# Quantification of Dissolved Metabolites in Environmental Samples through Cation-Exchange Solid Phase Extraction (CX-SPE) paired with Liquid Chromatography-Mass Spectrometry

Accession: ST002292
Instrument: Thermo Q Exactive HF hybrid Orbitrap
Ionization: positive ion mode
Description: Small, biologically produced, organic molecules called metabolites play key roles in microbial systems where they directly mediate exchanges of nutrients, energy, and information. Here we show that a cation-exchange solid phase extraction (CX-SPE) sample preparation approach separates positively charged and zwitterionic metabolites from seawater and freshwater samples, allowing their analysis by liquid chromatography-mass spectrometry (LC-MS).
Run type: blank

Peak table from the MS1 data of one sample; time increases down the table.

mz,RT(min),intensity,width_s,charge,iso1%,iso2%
202.933,19.98,2.8e4,236,-,-,-
401.887,20.03,1.4e4,25,-,-,-
183.102,20.06,1.5e4,109,-,-,-
217.107,20.11,1.3e4,84,-,-,-
214.984,20.13,1.3e4,58,-,-,-
292.036,20.14,1.7e4,195,-,-,-
140.118,20.16,1.3e4,33,-,-,-
444.851,20.16,1.3e4,31,-,-,-
294.873,20.17,1.9e4,101,-,-,-
548.865,20.19,1.3e4,9,-,-,-
199.108,20.27,1.3e4,6,-,-,-
334.865,20.27,1.2e4,43,-,-,-
184.920,20.29,3.0e4,223,-,-,-
130.958,20.29,2.5e4,211,-,-,-
212.936,20.29,1.4e4,135,-,-,-
351.937,20.40,1.3e4,43,-,-,-
150.103,20.42,1.3e4,18,-,-,-
140.118,20.47,1.4e4,22,-,-,-
167.093,20.47,1.4e4,127,-,-,-
392.823,20.47,1.3e4,24,-,-,-
140.986,20.47,1.2e4,26,-,-,-
300.885,20.49,3.1e4,257,-,-,-
227.175,20.49,2.7e4,222,-,-,-
136.076,20.49,1.5e4,121,-,-,-
252.046,20.49,1.3e4,6,-,-,-
346.844,20.50,1.9e4,113,-,-,-
108.045,20.50,1.4e4,74,-,-,-
199.108,20.50,1.4e4,17,-,-,-
142.948,20.52,2.1e4,155,-,-,-
140.143,20.53,1.3e4,51,-,-,-
141.066,20.60,1.3e4,79,-,-,-
165.102,20.62,1.3e4,23,-,-,-
90.055,20.63,1.3e4,75,-,-,-
224.100,20.65,1.3e4,41,-,-,-
244.906,20.70,2.2e4,201,-,-,-
296.052,20.73,3.7e4,313,-,-,-
198.001,20.75,3.6e4,193,-,-,-
207.018,20.75,2.7e4,49,-,-,-
141.983,20.75,1.6e4,139,-,-,-
458.024,20.76,1.7e4,107,-,-,-
